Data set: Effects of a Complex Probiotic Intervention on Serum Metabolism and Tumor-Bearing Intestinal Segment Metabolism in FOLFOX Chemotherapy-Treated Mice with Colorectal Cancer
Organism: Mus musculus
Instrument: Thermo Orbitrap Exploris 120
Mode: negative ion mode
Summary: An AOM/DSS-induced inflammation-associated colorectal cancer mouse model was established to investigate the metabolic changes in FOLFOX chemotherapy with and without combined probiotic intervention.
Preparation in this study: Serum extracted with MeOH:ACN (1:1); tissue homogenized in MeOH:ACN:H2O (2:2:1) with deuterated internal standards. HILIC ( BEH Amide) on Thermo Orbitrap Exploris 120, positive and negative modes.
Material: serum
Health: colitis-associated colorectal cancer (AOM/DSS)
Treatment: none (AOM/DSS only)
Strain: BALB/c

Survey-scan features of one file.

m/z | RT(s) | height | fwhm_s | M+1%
89.024 | 197 | 1.9e6 | 9 | -
698.997 | 198 | 2.2e6 | 5 | -
141.016 | 198 | 6.6e8 | 5 | 4
903.002 | 198 | 2.7e7 | 5 | -
944.003 | 198 | 8.9e6 | 5 | -
657.495 | 198 | 4.1e6 | 6 | 12
387.025 | 199 | 4.4e8 | 6 | 11
469.028 | 199 | 3.7e8 | 5 | 13
551.030 | 199 | 3.1e8 | 5 | 16
305.022 | 199 | 2.6e8 | 6 | 9
633.033 | 199 | 2.2e8 | 5 | 20
715.035 | 199 | 1.7e8 | 5 | 19
223.019 | 199 | 1.1e8 | 7 | 7
797.038 | 199 | 7.1e7 | 5 | 23
879.041 | 199 | 4.7e7 | 4 | 25
961.043 | 199 | 2.9e7 | 4 | 26
1043.046 | 199 | 1.8e7 | 3 | 29
1067.007 | 199 | 1.6e7 | 5 | 33
850.020 | 199 | 1.5e7 | 4 | 22
932.023 | 199 | 1.5e7 | 3 | 19
1014.025 | 199 | 1.2e7 | 3 | 21
768.017 | 199 | 1.2e7 | 5 | 47
920.042 | 199 | 1.2e7 | 3 | 62
1002.045 | 199 | 1.2e7 | 3 | 22
1125.049 | 199 | 1.1e7 | 3 | 35
1149.010 | 199 | 9.8e6 | 5 | 32
1055.027 | 199 | 9.8e6 | 3 | 68
70.337 | 199 | 9.8e6 | 3 | -
727.016 | 199 | 9.6e6 | 5 | 19
862.000 | 199 | 8.8e6 | 5 | 22
1096.028 | 199 | 7.9e6 | 3 | 29
973.525 | 199 | 7.3e6 | 3 | -
79.449 | 199 | 6.9e6 | 5 | -
932.525 | 199 | 6.8e6 | 3 | 17
961.545 | 199 | 6.4e6 | 3 | 116
1137.031 | 199 | 6.4e6 | 3 | 42
1002.547 | 199 | 6.4e6 | 3 | 13
879.542 | 199 | 5.9e6 | 3 | 17
1084.049 | 199 | 5.8e6 | 3 | 83
809.520 | 199 | 5.8e6 | 5 | 11
686.015 | 199 | 5.6e6 | 5 | 21
1043.549 | 199 | 5.1e6 | 3 | 104
1096.530 | 199 | 5.0e6 | 3 | 15
1178.032 | 199 | 4.4e6 | 4 | 71
727.518 | 199 | 3.8e6 | 5 | 46
1166.053 | 199 | 3.8e6 | 3 | 33
1137.532 | 199 | 3.7e6 | 3 | 71
862.502 | 199 | 3.7e6 | 5 | 52
1149.511 | 199 | 3.6e6 | 4 | 88
797.540 | 199 | 3.5e6 | 4 | -
1125.553 | 199 | 3.4e6 | 3 | 111
1190.011 | 199 | 2.8e6 | 4 | 31
510.023 | 199 | 2.7e6 | 8 | -
88.560 | 199 | 2.6e6 | 5 | -
1166.553 | 199 | 2.5e6 | 3 | -
820.999 | 200 | 3.1e7 | 5 | 21
985.004 | 200 | 2.2e7 | 5 | 26
891.021 | 200 | 1.3e7 | 5 | 58
809.019 | 200 | 1.3e7 | 5 | 18
973.024 | 200 | 1.3e7 | 3 | 22
838.039 | 200 | 1.1e7 | 3 | 16
779.998 | 200 | 9.2e6 | 5 | 47
1026.006 | 200 | 7.7e6 | 5 | 63
1108.008 | 200 | 7.5e6 | 3 | 26
1014.527 | 200 | 6.7e6 | 3 | 16
850.522 | 200 | 6.7e6 | 5 | 16
944.504 | 200 | 4.8e6 | 5 | -
838.541 | 200 | 4.8e6 | 3 | -
756.036 | 200 | 4.4e6 | 3 | 15
903.504 | 200 | 4.3e6 | 5 | 155
698.497 | 200 | 4.3e6 | 5 | 13
1108.510 | 200 | 3.8e6 | 4 | 23
1067.509 | 200 | 3.8e6 | 5 | 137
1119.989 | 200 | 3.2e6 | 5 | 27
645.013 | 200 | 2.5e6 | 5 | 42
686.516 | 200 | 2.3e6 | 5 | 53
656.994 | 200 | 3.7e7 | 7 | 17
738.996 | 200 | 3.6e7 | 6 | 18
697.995 | 200 | 1.1e7 | 5 | -
873.981 | 200 | 4.6e6 | 6 | 26
821.501 | 200 | 4.6e6 | 5 | 147
739.498 | 200 | 4.3e6 | 5 | -
985.506 | 200 | 4.1e6 | 5 | 138
914.982 | 200 | 4.1e6 | 5 | -
955.984 | 200 | 4.1e6 | 5 | 38
996.985 | 200 | 3.5e6 | 5 | 25
1037.986 | 200 | 3.0e6 | 5 | 66
1078.987 | 200 | 3.0e6 | 5 | 37
616.494 | 200 | 2.9e6 | 7 | 47
945.005 | 200 | 2.6e6 | 5 | -
915.484 | 200 | 2.2e6 | 5 | -
1160.987 | 200 | 2.2e6 | 5 | 37
997.487 | 200 | 2.1e6 | 5 | -
956.486 | 200 | 2.0e6 | 5 | 79
509.020 | 201 | 1.7e7 | 8 | -
615.992 | 201 | 9.4e6 | 7 | 15
591.022 | 201 | 6.5e6 | 8 | -
750.977 | 201 | 6.5e6 | 7 | 15
832.980 | 201 | 6.0e6 | 6 | 15
791.978 | 201 | 5.6e6 | 6 | 53
